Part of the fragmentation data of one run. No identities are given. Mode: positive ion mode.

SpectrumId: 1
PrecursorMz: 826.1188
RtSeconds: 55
Mz: [146.0596, 188.0699, 189.0723, 205.0974, 622.0292, 623.0296]
abundance: [35, 269, 45, 112, 999, 145]

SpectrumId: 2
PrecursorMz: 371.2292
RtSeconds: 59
Mz: [86.0950, 113.0697, 127.0899, 140.0689, 150.1270, 152.1399, 155.0831, 159.0756, 160.0787, 176.1006, 178.1254, 220.1351, 252.0774, 278.0558, 296.0641, 310.1589, 314.0867, 354.0663]
abundance: [164, 367, 131, 159, 91, 140, 81, 999, 250, 75, 144, 102, 156, 358, 98, 91, 102, 152]

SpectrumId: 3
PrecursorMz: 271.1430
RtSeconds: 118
Mz: [95.0669, 120.0796, 167.0734, 169.0889, 178.0858, 180.0817, 181.0889, 182.0939, 183.9138, 184.0061, 184.1109, 196.1092, 200.0611, 208.1128, 209.1114, 210.1242, 212.0649, 227.1526]
abundance: [85, 142, 207, 893, 104, 118, 104, 197, 80, 90, 999, 108, 79, 115, 108, 260, 79, 711]

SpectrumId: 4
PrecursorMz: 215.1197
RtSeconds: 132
Mz: [119.0549, 125.0607, 128.0555, 133.0608, 140.0660, 148.0982, 160.8496, 167.0712, 170.0666, 173.0685, 174.0781, 185.0777, 189.1022, 198.0670, 199.1072, 200.1185, 201.0039, 215.1166]
abundance: [100, 79, 55, 60, 66, 81, 61, 58, 55, 167, 322, 53, 56, 62, 89, 58, 57, 999]

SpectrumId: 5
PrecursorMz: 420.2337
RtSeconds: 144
Mz: [108.0469, 114.0528, 125.0827, 136.0714, 162.0907, 201.1174, 202.1160, 207.1116, 208.1169, 211.1470, 221.1271, 225.1223, 226.1226, 239.1363, 254.0926, 261.1474, 272.1440, 329.1369]
abundance: [114, 115, 103, 164, 111, 98, 116, 999, 118, 116, 138, 112, 179, 190, 112, 119, 118, 99]

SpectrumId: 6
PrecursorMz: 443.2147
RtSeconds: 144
Mz: [110.0752, 128.0717, 176.0546, 181.1029, 184.1139, 224.1412, 236.1423, 267.1849, 268.1904, 279.1936, 295.0936, 296.0900, 309.1936, 310.2006, 313.1177, 339.2009, 399.2263, 400.2336]
abundance: [113, 52, 61, 53, 55, 202, 119, 999, 160, 89, 82, 87, 300, 57, 57, 81, 892, 228]

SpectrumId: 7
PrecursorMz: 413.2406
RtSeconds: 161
Mz: [116.0683, 174.1253, 175.1288, 187.1182, 192.1365, 193.1379, 216.0634, 218.1156, 219.1171, 244.1020, 275.1360, 370.2098]
abundance: [37, 981, 77, 32, 261, 31, 36, 999, 103, 55, 31, 33]

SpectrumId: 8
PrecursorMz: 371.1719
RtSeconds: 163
Mz: [164.1057, 167.0894, 177.1016, 186.1039, 187.0101, 200.1206, 205.0185, 209.0898, 223.0279, 226.0591, 241.0382, 244.0779, 253.1452, 254.1241, 264.1482, 283.1904, 327.1764, 371.1717]
abundance: [127, 143, 122, 239, 215, 126, 322, 108, 695, 119, 999, 169, 142, 118, 144, 572, 203, 224]

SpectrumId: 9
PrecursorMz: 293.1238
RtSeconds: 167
Mz: [119.0365, 137.0459, 138.0478, 176.1057, 177.1089, 190.1235, 202.1219, 204.0997, 216.1380, 228.1397, 245.1633, 246.1687, 273.1574]
abundance: [57, 999, 100, 173, 30, 41, 112, 31, 45, 62, 204, 88, 70]

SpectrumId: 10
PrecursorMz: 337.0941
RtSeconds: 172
Mz: [221.0703, 222.0738, 230.0690, 245.0806, 246.0660, 247.0674, 248.0792, 257.0839, 273.0764, 274.0815, 275.0918, 276.0945, 301.0714, 302.0735, 319.0833]
abundance: [188, 38, 51, 105, 170, 40, 71, 35, 235, 49, 999, 162, 457, 61, 81]

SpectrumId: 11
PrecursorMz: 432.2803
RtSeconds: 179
Mz: [110.0688, 126.0936, 136.0731, 180.0984, 191.1550, 193.1360, 200.1258, 204.1006, 205.1018, 219.1491, 220.1456, 221.1299, 245.1181, 254.0742, 283.0642, 307.2011, 311.1738, 390.2751]
abundance: [60, 51, 52, 54, 110, 70, 67, 999, 211, 127, 56, 54, 50, 77, 83, 67, 52, 57]

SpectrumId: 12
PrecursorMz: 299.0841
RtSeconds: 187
Mz: [120.0823, 130.0644, 155.0600, 173.0270, 182.0921, 186.0362, 211.1226, 213.0470, 214.0549, 221.1075, 222.1144, 223.1213, 226.0517, 227.0618, 240.0350, 255.0932, 256.0970, 299.0836]
abundance: [68, 71, 94, 70, 57, 78, 268, 490, 233, 61, 166, 139, 98, 85, 105, 999, 179, 421]

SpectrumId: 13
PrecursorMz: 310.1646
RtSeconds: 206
Mz: [136.0736, 151.0515, 152.0386, 152.1441, 162.0926, 183.1014, 188.1056, 191.0951, 192.0898, 205.0714, 219.0773, 220.0870, 231.0835, 237.0898, 247.0740, 248.0826, 265.0860, 293.0487]
abundance: [78, 82, 82, 82, 85, 115, 156, 88, 108, 146, 110, 92, 71, 100, 999, 107, 247, 76]

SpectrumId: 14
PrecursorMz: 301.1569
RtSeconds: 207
Mz: [98.9854, 120.0798, 121.0616, 138.0539, 148.1139, 162.1279, 176.1415, 180.1024, 186.0885, 202.0528, 216.0661, 230.0841, 244.0979, 246.1110, 257.0902, 258.1151, 259.1161, 260.1114]
abundance: [43, 43, 49, 87, 52, 138, 80, 63, 43, 189, 66, 153, 347, 52, 42, 999, 140, 69]

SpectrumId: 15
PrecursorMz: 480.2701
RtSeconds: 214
Mz: [110.0692, 152.1091, 168.1013, 176.1426, 177.1492, 186.1277, 188.0703, 191.1551, 193.1709, 194.1695, 219.1484, 221.1641, 237.1592, 265.1553, 292.2380, 390.2752, 392.2892, 393.2919]
abundance: [88, 64, 111, 551, 65, 79, 63, 128, 246, 82, 113, 116, 147, 65, 60, 162, 999, 153]

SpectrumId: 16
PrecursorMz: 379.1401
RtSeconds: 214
Mz: [207.1015, 210.1037, 211.0777, 222.1085, 262.1356, 272.1178, 273.1149, 287.1331, 288.1277, 289.1110, 289.1454, 317.1386, 318.1401, 335.1504]
abundance: [37, 38, 34, 41, 32, 83, 36, 96, 117, 32, 44, 999, 100, 65]

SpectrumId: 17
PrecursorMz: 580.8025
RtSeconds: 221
Mz: [145.0613, 147.1135, 173.0572, 185.1288, 187.0733, 203.0860, 211.1342, 215.1019, 218.1496, 226.1174, 272.1258, 284.1969, 286.1403, 289.1872, 300.1554, 399.2229, 420.2295, 491.2672]
abundance: [408, 452, 489, 336, 686, 717, 770, 461, 646, 378, 510, 463, 445, 594, 999, 635, 448, 617]

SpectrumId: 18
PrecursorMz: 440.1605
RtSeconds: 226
Mz: [162.0981, 249.1157, 323.1520, 349.0710, 349.1041, 353.1134, 354.2934, 378.0964, 379.0977, 394.1526, 396.1745, 397.1808, 412.1389, 412.1583, 413.1629, 420.1479, 422.1482, 440.1603]
abundance: [18, 24, 20, 25, 19, 40, 24, 139, 66, 31, 107, 20, 26, 30, 20, 42, 18, 999]

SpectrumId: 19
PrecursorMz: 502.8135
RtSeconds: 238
Mz: [89.0623, 97.1030, 128.0689, 130.0625, 133.0830, 159.0959, 170.0984, 176.0818, 182.1211, 196.1103, 197.1174, 198.1176, 300.1496, 301.1515, 311.2388, 331.1336, 434.1462, 501.2964]
abundance: [78, 59, 71, 134, 73, 62, 76, 129, 66, 324, 999, 105, 86, 63, 61, 64, 62, 70]

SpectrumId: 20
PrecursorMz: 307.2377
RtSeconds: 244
Mz: [180.0781, 183.1005, 197.1189, 205.0762, 206.0833, 207.0908, 208.1324, 209.1331, 217.0770, 221.0702, 222.1506, 232.0614, 234.0778, 235.0866, 263.0815, 264.0831, 281.0902]
abundance: [42, 36, 47, 111, 312, 113, 149, 62, 69, 38, 31, 55, 67, 80, 999, 136, 98]

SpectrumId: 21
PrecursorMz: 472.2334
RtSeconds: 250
Mz: [182.0963, 183.1024, 184.1053]
abundance: [109, 999, 133]

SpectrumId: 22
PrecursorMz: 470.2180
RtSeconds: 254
Mz: [108.0787, 182.0974, 183.1027, 183.1498, 184.1062, 259.1001, 468.3063]
abundance: [33, 132, 999, 42, 117, 31, 40]

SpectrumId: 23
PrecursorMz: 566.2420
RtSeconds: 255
Mz: [195.1033, 196.1092, 197.1195, 210.1284, 211.1328, 212.1369, 277.0737, 278.0765]
abundance: [94, 54, 77, 153, 999, 97, 164, 45]

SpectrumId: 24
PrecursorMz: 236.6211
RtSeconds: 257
Mz: [92.0578, 93.0569, 140.0562, 144.0457, 146.0614, 154.0736, 165.0738, 166.0759, 167.0800, 172.0389, 180.0899, 181.0853, 182.0981, 183.1017, 184.1052, 198.0706, 199.0728, 200.0748]
abundance: [94, 53, 36, 80, 55, 44, 124, 228, 85, 76, 79, 94, 94, 999, 193, 54, 84, 55]

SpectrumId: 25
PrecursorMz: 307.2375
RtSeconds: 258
Mz: [122.0941, 134.0948, 135.0994, 148.1146, 149.1204, 150.1284, 151.1328, 208.1346, 209.1362, 222.1496, 236.2006, 264.1946, 265.1973]
abundance: [42, 48, 47, 35, 97, 198, 37, 95, 33, 53, 33, 999, 145]

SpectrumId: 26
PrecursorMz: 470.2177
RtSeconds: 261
Mz: [182.0949, 183.1024, 184.1065, 220.1114]
abundance: [118, 999, 132, 39]

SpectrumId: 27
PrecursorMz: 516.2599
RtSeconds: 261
Mz: [128.0734, 183.1006, 196.1108, 197.1172, 199.1251, 209.1177, 210.0939, 210.1237, 211.0974, 211.1330, 212.1372, 226.1190, 227.1291, 228.1325, 229.1335, 331.0786]
abundance: [33, 80, 87, 150, 49, 42, 47, 105, 415, 999, 126, 89, 734, 157, 59, 35]

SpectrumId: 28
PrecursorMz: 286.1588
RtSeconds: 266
Mz: [132.0521, 155.0824, 166.0636, 176.1045, 182.8621, 202.0761, 205.0353, 205.1009, 208.1287, 213.0555, 232.0601, 243.1047, 243.1499, 244.1089, 244.2334, 245.1149, 271.1875, 286.1574]
abundance: [22, 19, 23, 18, 17, 18, 16, 16, 20, 22, 17, 44, 19, 220, 18, 51, 19, 999]

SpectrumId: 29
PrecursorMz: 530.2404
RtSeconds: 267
Mz: [183.1032, 184.0866, 224.1042, 225.1126, 226.1160]
abundance: [265, 31, 96, 999, 149]

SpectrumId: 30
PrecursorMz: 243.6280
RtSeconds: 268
Mz: [91.0487, 91.0776, 118.0618, 146.0587, 155.0812, 158.0563, 162.0564, 165.0719, 167.0866, 177.0858, 181.0896, 182.0954, 183.1012, 183.1395, 184.1122, 196.1073, 197.1187, 198.1241]
abundance: [72, 44, 83, 40, 66, 42, 72, 62, 55, 40, 55, 324, 999, 61, 63, 63, 333, 74]

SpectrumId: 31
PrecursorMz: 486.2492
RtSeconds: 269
Mz: [196.1116, 197.1178, 198.1214]
abundance: [119, 999, 113]

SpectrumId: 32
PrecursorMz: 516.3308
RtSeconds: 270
Mz: [128.0698, 197.1188, 210.1270, 211.0997, 211.1332, 212.1371, 227.1287, 470.3255, 516.3284]
abundance: [119, 113, 105, 74, 999, 156, 165, 32, 62]

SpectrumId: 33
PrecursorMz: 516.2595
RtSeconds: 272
Mz: [108.0580, 135.1179, 183.1036, 185.0942, 197.1162, 199.1444, 210.1278, 211.0970, 211.1337, 212.1338, 227.1275, 243.1092, 272.1324, 279.0205, 372.1826, 374.2106, 427.3084, 516.2589]
abundance: [35, 35, 56, 43, 172, 39, 86, 123, 999, 106, 89, 40, 67, 34, 35, 40, 46, 73]

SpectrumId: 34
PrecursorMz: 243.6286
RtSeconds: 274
Mz: [99.0629, 116.0496, 144.0444, 155.0855, 156.0793, 157.0522, 163.0611, 166.0762, 172.0399, 174.0542, 181.0881, 182.0965, 183.1017, 184.1070, 196.1118, 197.1175, 198.1216, 200.1044]
abundance: [88, 82, 118, 46, 53, 44, 41, 45, 209, 37, 108, 175, 999, 138, 119, 845, 119, 106]

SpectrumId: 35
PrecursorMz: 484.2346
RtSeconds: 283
Mz: [196.1109, 197.1180, 198.1217, 317.0672]
abundance: [124, 999, 111, 52]

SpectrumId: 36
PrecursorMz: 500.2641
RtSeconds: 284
Mz: [196.1111, 197.1178, 198.1211, 210.1271, 211.0968, 211.1333, 212.1371, 500.2638]
abundance: [46, 390, 59, 102, 110, 999, 149, 192]

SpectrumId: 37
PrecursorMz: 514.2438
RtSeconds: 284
Mz: [182.0966, 183.1019, 184.0861, 224.1070, 225.1126, 226.1160]
abundance: [41, 309, 69, 86, 999, 151]

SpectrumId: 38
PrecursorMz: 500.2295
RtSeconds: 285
Mz: [183.1028, 197.1182, 210.0914, 211.0970, 211.1334, 212.1010, 212.1375]
abundance: [52, 118, 96, 999, 209, 132, 31]

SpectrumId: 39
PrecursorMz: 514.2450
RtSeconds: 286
Mz: [183.1029, 184.0861, 184.1066, 224.1056, 225.1130, 226.1148]
abundance: [352, 79, 51, 123, 999, 152]

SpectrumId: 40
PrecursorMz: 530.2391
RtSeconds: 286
Mz: [182.0924, 183.1035, 184.1028, 197.1197, 224.1054, 225.1128, 226.1167, 241.1082, 242.1131, 443.3401, 444.3523]
abundance: [36, 192, 73, 35, 116, 999, 136, 105, 33, 112, 45]

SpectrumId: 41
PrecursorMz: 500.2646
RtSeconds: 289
Mz: [196.1118, 197.1180, 210.1272, 211.0975, 211.1335, 212.1372, 500.2649]
abundance: [40, 133, 84, 59, 999, 155, 47]

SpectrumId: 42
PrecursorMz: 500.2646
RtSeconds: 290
Mz: [196.1118, 197.1181, 210.1275, 211.1001, 211.1335, 212.1378, 500.2643]
abundance: [62, 173, 100, 32, 999, 143, 50]

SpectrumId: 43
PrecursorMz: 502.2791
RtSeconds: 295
Mz: [183.1021, 196.1093, 197.1184, 198.1212, 210.1284, 211.0963, 211.1340, 212.1000, 212.1363, 213.1135, 487.2538, 488.2654, 500.2674, 502.2804]
abundance: [53, 86, 999, 158, 84, 400, 977, 49, 153, 32, 45, 39, 35, 712]

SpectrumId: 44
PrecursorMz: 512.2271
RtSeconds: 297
Mz: [183.1013, 184.0862, 224.1063, 225.1128, 226.1165]
abundance: [183, 103, 112, 999, 141]

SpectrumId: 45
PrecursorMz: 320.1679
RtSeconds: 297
Mz: [158.1117, 173.1446, 184.1111, 216.0482, 232.0799, 244.0756, 249.0857, 250.0910, 262.0898, 264.1035, 274.1382, 276.1069, 277.1113, 278.1143, 279.1277, 280.1285, 302.1599, 320.1665]
abundance: [43, 46, 50, 92, 68, 65, 46, 78, 208, 94, 65, 118, 999, 326, 217, 56, 45, 883]

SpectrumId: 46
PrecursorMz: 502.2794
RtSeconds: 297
Mz: [183.1025, 184.0865, 210.0911, 211.0971, 212.1000]
abundance: [111, 70, 63, 999, 178]

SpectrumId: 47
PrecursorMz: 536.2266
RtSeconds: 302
Mz: [91.0532, 179.1076, 182.0977, 183.1006, 184.1044, 204.1057, 225.1107, 226.1193, 245.0429, 262.0515, 263.0598, 269.0819, 278.2205, 335.1202, 382.2282, 411.4215, 534.3667, 536.2261]
abundance: [71, 60, 125, 256, 65, 64, 145, 64, 77, 177, 567, 73, 62, 86, 65, 67, 107, 999]

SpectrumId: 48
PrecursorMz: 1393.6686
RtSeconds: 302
Mz: [215.1343, 229.0813, 244.0920, 245.0927, 246.1079, 357.1402, 358.1430, 442.2265, 470.2228, 471.2291, 505.2985, 553.2673, 571.2794, 682.3079, 1286.5940, 1297.6553, 1391.0002, 1393.6620]
abundance: [151, 308, 553, 209, 471, 999, 169, 184, 603, 151, 241, 234, 132, 152, 146, 167, 260, 329]

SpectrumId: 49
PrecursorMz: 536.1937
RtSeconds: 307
Mz: [182.0973, 183.1023, 184.1074, 262.0524, 263.0588, 264.0639, 265.0510]
abundance: [132, 999, 162, 35, 521, 53, 35]

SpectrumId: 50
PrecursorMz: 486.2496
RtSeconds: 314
Mz: [183.1036, 196.1125, 197.1179, 198.1209]
abundance: [59, 117, 999, 200]

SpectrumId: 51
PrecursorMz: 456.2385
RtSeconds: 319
Mz: [182.0958, 183.1022, 184.1050]
abundance: [104, 999, 124]

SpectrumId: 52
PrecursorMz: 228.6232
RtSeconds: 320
Mz: [107.0678, 114.0475, 131.0663, 146.0552, 147.0442, 165.0710, 166.0739, 168.0927, 173.0923, 174.0532, 180.0795, 181.0839, 182.0985, 183.1023, 184.1127, 187.0616, 198.0677, 199.0758]
abundance: [44, 40, 47, 100, 137, 79, 366, 40, 40, 122, 130, 135, 99, 999, 83, 54, 83, 169]

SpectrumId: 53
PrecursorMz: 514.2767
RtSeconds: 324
Mz: [182.0963, 183.1023, 184.0853, 224.1055, 225.1131, 226.1160]
abundance: [38, 259, 57, 87, 999, 151]

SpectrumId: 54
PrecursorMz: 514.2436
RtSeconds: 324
Mz: [182.0950, 183.1033, 184.0887, 211.1335, 224.1053, 225.1129, 226.1161, 257.1381]
abundance: [34, 340, 88, 70, 96, 999, 158, 46]

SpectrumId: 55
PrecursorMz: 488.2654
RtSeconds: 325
Mz: [146.0596, 148.0755, 164.0697, 185.1175, 198.0889, 212.1055, 213.1122, 214.1158, 274.1426]
abundance: [72, 44, 30, 32, 110, 62, 999, 222, 120]

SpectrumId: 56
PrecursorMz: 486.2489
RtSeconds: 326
Mz: [146.0597, 164.0715, 198.0896, 212.1058, 213.1129, 214.1162, 274.1426]
abundance: [90, 32, 100, 97, 999, 169, 110]

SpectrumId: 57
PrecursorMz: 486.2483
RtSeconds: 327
Mz: [146.0589, 198.0885, 212.1064, 213.1126, 214.1164, 274.1443]
abundance: [83, 82, 66, 999, 117, 102]

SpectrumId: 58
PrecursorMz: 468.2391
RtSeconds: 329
Mz: [196.1105, 197.1181, 198.1208]
abundance: [112, 999, 112]

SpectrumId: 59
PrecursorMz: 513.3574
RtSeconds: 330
Mz: [109.0669, 173.1328, 183.1063, 196.1136, 197.1190, 199.0969, 213.0984, 225.1129, 239.1232, 259.9847, 272.1299, 304.2025, 336.2826, 367.1644, 458.3132, 478.3610, 494.2674, 513.3519]
abundance: [80, 52, 83, 49, 62, 69, 49, 141, 56, 50, 83, 50, 71, 49, 57, 50, 63, 999]

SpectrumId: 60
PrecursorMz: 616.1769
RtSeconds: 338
Mz: [101.0531, 141.0352, 189.1685, 228.0903, 273.1241, 413.2631, 469.3268, 527.1732, 538.8259, 541.2545, 555.1566, 557.1616, 557.2377, 558.1665, 593.3123, 614.2028, 614.2794, 616.1762]
abundance: [39, 41, 38, 49, 39, 38, 35, 48, 39, 35, 46, 335, 80, 49, 36, 38, 37, 999]

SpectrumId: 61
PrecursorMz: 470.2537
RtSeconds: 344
Mz: [183.1024, 196.1118, 197.1178, 198.1214]
abundance: [77, 102, 999, 138]

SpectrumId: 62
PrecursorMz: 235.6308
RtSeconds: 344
Mz: [91.0508, 131.0718, 147.0448, 155.0809, 163.0622, 166.0768, 168.0900, 170.0894, 181.0897, 182.0961, 183.1031, 184.1046, 196.1114, 197.1182, 198.1228]
abundance: [30, 31, 46, 36, 43, 53, 38, 30, 40, 188, 999, 139, 30, 304, 95]

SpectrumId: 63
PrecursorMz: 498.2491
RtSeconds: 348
Mz: [182.0962, 183.1022, 184.0878, 224.1071, 225.1130, 226.1159]
abundance: [49, 377, 84, 112, 999, 165]

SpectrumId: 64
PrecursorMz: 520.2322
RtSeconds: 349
Mz: [109.1026, 135.0775, 152.1467, 173.1332, 183.1030, 189.1299, 196.1091, 197.1181, 198.1199, 203.0533, 204.1375, 221.1041, 226.1173, 235.7308, 299.2010, 337.2471, 517.3511, 520.2324]
abundance: [73, 92, 66, 66, 92, 56, 77, 826, 364, 136, 57, 77, 74, 74, 60, 62, 69, 999]

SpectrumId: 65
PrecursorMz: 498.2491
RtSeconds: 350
Mz: [182.0956, 183.1019, 184.0865, 185.0910, 224.1057, 225.1131, 226.1144]
abundance: [37, 390, 108, 33, 92, 999, 144]

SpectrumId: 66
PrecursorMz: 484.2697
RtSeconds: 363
Mz: [196.1116, 197.1179, 198.1212, 210.1270, 211.1336, 212.1379, 469.2471, 484.2694]
abundance: [128, 999, 151, 89, 894, 167, 49, 627]

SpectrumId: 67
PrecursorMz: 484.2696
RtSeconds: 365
Mz: [196.1117, 197.1180, 198.1214, 210.1272, 211.1335, 212.1375, 469.2458, 484.2693]
abundance: [125, 999, 165, 89, 995, 150, 60, 710]

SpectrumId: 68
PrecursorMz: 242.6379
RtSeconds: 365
Mz: [106.0635, 110.0657, 118.0652, 124.0935, 131.0483, 146.0641, 167.0246, 167.0837, 180.0848, 181.0958, 182.0961, 189.0732, 196.1104, 197.1157, 197.1694, 198.1176, 211.1348, 212.1347]
abundance: [107, 62, 75, 70, 66, 73, 69, 79, 61, 88, 62, 52, 194, 999, 68, 145, 115, 77]

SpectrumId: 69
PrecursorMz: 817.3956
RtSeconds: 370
Mz: [129.1003, 201.0041, 203.0153, 203.1777, 205.1883, 297.0229, 315.0309, 359.0253, 361.0367, 362.0400, 377.0297, 378.0358, 379.0354, 439.3666, 634.3183, 753.3745, 815.3825, 817.3963]
abundance: [141, 103, 342, 113, 146, 104, 139, 306, 744, 131, 501, 214, 154, 104, 134, 147, 999, 932]

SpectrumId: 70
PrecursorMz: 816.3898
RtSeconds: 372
Mz: [125.0487, 129.1008, 143.0763, 203.0140, 203.0407, 243.1062, 264.1416, 359.0287, 360.0241, 361.0358, 377.0309, 439.3500, 440.3615, 461.3629, 688.3402, 691.6104, 695.3578, 816.3857]
abundance: [172, 365, 312, 169, 188, 169, 167, 219, 167, 999, 954, 332, 343, 203, 193, 237, 220, 576]

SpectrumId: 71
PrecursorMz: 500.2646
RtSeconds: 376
Mz: [83.0837, 107.1003, 132.1001, 146.0599, 185.1175, 197.0927, 198.0915, 212.1022, 213.1131, 214.1193, 288.1602, 371.3466, 497.3223]
abundance: [41, 39, 31, 36, 57, 41, 64, 95, 999, 185, 252, 30, 33]

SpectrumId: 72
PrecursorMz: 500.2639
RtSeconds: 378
Mz: [121.1044, 146.0538, 146.0938, 148.1316, 183.0620, 191.1043, 198.0873, 211.0342, 212.1063, 212.1761, 213.1132, 214.1130, 225.1071, 267.1525, 288.1592, 408.0599, 481.3230, 484.3385]
abundance: [38, 35, 34, 42, 41, 36, 40, 37, 120, 36, 999, 74, 41, 38, 159, 36, 35, 37]

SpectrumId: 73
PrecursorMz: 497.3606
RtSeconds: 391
Mz: [124.9976, 135.1140, 149.1354, 161.1325, 175.1460, 184.0741, 185.0760, 201.1644, 205.1564, 233.1970, 241.1947, 314.2730, 362.6542, 401.2591, 421.3502, 427.3585, 479.3256, 497.3599]
abundance: [23, 18, 18, 18, 22, 146, 41, 47, 23, 17, 18, 26, 18, 17, 40, 21, 19, 999]

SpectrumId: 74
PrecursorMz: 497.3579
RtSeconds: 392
Mz: [86.0975, 104.1078, 125.0004, 184.0733, 185.0760, 201.1630, 258.1071, 313.2771, 478.3235, 497.3606]
abundance: [53, 147, 84, 999, 73, 38, 41, 41, 55, 856]

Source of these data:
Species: Mus musculus
Acquired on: impact
Health: healthy
Material: caecum tissue
Extract: methanol-water (1:1)
Method: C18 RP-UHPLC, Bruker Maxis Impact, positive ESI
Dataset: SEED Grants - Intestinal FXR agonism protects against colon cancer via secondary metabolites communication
